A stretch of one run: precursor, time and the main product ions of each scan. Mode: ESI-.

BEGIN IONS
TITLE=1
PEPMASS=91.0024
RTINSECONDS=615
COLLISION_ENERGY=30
51.072 999
END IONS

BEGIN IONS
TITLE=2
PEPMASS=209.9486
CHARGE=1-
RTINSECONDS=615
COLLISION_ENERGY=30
61.987 999
209.949 795
END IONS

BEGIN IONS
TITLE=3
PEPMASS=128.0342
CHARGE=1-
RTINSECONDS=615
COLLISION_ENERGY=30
60.360 19
66.774 24
66.995 21
90.029 19
128.034 999
END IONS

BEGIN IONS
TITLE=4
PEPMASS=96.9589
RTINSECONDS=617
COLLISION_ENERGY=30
78.958 999
79.956 51
96.959 968
END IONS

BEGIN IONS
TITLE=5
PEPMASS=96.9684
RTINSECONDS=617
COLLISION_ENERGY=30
78.958 999
79.956 47
96.968 143
END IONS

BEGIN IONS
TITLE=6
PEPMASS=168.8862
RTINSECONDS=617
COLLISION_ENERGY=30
61.987 102
122.893 999
END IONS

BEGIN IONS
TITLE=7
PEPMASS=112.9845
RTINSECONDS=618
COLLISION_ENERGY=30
55.701 696
85.029 813
94.401 817
98.456 999
END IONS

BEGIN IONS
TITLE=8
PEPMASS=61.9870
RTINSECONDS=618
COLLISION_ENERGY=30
61.987 999
END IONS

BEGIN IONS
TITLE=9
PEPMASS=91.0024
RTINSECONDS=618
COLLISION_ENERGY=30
55.325 970
88.685 999
END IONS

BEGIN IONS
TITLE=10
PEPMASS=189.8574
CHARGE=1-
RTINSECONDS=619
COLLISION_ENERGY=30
61.987 158
143.864 999
161.875 500
189.858 131
END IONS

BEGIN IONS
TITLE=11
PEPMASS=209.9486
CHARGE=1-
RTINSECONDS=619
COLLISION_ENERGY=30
61.987 999
209.949 731
END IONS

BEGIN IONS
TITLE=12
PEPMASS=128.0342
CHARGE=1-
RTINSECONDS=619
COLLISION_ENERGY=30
50.773 23
51.419 23
54.223 22
56.438 26
83.105 23
97.370 22
128.034 999
END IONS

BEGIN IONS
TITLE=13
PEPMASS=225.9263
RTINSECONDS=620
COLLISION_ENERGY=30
61.987 999
225.926 670
END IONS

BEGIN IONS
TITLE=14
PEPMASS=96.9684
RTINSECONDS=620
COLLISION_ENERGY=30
78.958 999
96.968 164
END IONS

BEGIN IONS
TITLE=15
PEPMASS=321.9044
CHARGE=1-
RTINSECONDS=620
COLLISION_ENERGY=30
61.987 496
163.950 130
191.946 999
END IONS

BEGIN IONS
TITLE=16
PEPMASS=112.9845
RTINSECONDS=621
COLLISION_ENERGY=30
76.100 758
85.028 999
END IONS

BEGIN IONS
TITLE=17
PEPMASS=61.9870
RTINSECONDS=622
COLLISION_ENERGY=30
61.987 999
END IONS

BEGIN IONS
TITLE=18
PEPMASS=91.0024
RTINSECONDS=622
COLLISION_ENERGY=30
52.179 919
55.914 999
END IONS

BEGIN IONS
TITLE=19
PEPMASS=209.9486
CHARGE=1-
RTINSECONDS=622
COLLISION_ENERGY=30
61.987 999
209.949 715
END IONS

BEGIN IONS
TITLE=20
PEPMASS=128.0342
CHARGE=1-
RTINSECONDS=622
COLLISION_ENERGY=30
59.433 25
82.028 26
97.517 32
112.112 31
125.742 25
128.034 999
END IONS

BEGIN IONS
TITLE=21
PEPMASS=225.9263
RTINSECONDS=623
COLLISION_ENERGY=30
61.987 999
225.926 553
END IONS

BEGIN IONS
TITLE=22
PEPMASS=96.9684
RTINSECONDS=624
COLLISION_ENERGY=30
78.958 999
96.968 129
END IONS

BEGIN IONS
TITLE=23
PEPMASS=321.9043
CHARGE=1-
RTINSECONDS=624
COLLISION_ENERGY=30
61.987 542
163.951 132
191.946 999
END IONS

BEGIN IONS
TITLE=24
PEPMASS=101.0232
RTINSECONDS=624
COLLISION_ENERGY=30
59.013 540
73.028 999
84.052 95
101.023 533
END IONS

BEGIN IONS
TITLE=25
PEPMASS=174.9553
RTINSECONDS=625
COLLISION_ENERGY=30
118.965 157
146.960 999
174.955 96
END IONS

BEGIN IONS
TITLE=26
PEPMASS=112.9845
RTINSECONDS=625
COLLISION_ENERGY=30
68.009 855
105.238 999
END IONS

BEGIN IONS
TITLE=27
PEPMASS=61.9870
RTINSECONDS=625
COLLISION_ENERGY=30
61.987 999
END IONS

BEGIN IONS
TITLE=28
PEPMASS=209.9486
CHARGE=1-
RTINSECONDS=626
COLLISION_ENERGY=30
61.987 999
209.949 833
END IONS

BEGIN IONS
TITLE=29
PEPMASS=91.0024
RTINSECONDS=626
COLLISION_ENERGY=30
69.962 855
75.697 999
END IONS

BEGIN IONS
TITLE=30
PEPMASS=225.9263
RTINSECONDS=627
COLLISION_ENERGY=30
61.987 999
225.926 649
END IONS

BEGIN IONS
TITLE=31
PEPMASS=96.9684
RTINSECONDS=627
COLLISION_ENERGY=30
78.958 999
96.968 151
END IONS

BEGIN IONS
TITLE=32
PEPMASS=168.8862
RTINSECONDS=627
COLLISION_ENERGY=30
61.987 101
122.893 999
END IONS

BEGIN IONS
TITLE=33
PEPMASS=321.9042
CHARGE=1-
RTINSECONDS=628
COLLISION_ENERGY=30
61.987 583
163.951 145
191.946 999
END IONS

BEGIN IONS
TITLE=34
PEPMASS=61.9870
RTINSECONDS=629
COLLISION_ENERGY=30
61.987 999
END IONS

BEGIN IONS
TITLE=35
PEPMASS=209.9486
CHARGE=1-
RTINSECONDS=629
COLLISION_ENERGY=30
61.987 999
209.949 794
END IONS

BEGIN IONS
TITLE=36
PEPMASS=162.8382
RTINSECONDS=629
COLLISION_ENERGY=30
61.987 228
90.964 13
119.034 16
162.838 999
END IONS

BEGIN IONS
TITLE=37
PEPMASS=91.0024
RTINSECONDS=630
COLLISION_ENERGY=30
55.265 926
55.617 999
END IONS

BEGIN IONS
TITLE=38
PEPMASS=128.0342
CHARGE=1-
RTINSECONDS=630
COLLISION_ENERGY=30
65.775 19
67.484 22
68.756 22
72.549 21
107.884 20
118.018 22
128.034 999
END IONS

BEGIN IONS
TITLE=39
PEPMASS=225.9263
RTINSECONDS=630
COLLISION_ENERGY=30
61.987 999
225.927 519
END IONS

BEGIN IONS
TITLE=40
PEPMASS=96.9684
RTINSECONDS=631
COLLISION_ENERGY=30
78.958 999
96.968 144
END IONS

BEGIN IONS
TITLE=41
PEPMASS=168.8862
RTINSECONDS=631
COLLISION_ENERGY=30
61.987 91
122.893 999
END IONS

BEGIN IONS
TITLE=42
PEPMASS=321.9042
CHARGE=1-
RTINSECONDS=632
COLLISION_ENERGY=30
61.987 544
163.950 137
191.946 999
END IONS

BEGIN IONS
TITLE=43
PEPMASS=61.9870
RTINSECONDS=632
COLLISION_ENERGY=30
61.987 999
END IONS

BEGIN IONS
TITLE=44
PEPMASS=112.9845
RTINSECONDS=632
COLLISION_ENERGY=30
53.183 889
80.846 840
89.327 985
92.410 999
93.005 891
103.333 873
107.060 894
END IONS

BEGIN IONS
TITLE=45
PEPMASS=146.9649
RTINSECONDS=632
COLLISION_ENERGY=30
61.987 999
END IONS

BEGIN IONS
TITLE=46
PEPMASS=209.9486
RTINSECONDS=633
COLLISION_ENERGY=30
61.987 999
209.949 745
END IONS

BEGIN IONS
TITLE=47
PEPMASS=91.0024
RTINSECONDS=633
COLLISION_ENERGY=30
52.735 879
53.628 765
61.706 999
74.356 950
END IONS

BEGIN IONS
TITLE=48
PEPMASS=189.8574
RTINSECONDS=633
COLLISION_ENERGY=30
61.987 160
143.864 999
161.875 485
189.857 145
END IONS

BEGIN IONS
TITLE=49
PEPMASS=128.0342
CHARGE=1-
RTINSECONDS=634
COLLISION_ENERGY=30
75.179 25
75.570 26
85.701 33
108.362 25
128.034 999
END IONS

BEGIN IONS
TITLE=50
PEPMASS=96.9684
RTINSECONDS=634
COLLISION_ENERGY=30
78.958 999
96.968 147
END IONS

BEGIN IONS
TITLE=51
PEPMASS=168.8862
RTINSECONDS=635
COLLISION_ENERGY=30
61.987 94
122.893 999
END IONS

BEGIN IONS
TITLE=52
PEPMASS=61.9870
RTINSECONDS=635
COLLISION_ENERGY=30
61.987 999
END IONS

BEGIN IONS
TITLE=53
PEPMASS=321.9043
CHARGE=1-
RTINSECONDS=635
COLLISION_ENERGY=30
61.987 474
163.951 96
191.946 999
END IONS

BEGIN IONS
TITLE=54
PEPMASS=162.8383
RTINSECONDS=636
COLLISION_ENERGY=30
61.987 169
65.977 10
162.838 999
END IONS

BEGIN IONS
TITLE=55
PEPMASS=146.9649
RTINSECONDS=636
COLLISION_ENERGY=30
61.987 999
END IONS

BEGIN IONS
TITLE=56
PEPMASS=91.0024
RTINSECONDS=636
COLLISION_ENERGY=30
60.601 999
76.823 900
82.372 880
END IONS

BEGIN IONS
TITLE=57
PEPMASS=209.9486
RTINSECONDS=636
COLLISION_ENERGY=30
61.987 999
209.949 677
END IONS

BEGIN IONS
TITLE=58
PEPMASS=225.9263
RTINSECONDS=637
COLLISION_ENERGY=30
61.987 999
225.926 592
END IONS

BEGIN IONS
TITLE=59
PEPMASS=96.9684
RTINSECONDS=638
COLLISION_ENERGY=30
78.958 999
96.968 145
END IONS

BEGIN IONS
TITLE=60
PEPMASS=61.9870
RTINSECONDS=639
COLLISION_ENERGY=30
61.987 999
END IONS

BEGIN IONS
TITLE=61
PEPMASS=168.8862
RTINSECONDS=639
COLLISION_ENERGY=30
61.987 97
122.893 999
END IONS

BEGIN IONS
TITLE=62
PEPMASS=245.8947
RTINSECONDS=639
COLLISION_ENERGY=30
61.987 999
199.901 397
245.895 449
END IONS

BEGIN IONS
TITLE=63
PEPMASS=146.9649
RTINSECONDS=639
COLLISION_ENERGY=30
61.987 999
END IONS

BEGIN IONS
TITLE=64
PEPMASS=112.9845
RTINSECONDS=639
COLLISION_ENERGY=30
53.269 903
58.467 971
77.566 789
79.833 797
80.579 797
91.053 830
102.362 999
END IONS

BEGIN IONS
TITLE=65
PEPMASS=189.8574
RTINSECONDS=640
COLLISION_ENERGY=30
61.987 144
143.864 999
161.875 511
189.858 152
END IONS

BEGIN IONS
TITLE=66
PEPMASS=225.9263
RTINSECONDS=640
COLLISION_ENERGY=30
61.987 999
225.926 624
END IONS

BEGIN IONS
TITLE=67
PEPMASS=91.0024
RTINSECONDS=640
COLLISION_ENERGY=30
68.184 999
72.813 953
END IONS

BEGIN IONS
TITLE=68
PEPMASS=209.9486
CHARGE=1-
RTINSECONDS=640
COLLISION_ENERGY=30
61.987 999
209.949 732
END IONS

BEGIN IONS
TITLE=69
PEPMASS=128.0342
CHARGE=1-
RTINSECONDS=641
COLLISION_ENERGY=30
58.590 22
60.313 23
61.599 23
69.305 23
82.971 23
128.034 999
END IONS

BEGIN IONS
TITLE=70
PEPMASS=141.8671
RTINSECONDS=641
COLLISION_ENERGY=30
56.934 27
62.903 31
72.983 28
141.867 999
END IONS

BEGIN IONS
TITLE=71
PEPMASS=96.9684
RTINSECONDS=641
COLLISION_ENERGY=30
78.958 999
96.968 150
END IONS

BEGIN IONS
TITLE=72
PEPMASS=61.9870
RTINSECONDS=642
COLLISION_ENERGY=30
61.987 999
END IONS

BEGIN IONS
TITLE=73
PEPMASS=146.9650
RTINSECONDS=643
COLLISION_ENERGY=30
61.987 999
END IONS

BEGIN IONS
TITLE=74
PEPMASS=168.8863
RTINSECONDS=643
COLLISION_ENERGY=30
61.987 93
122.893 999
END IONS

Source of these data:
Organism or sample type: Arabidopsis thaliana
Acquired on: Thermo Q Exactive HF hybrid Orbitrap
Material: plant tissue
Method: HILIC amide, negative mode
Project: Arabidopsis Nit1 knockout metabolomics
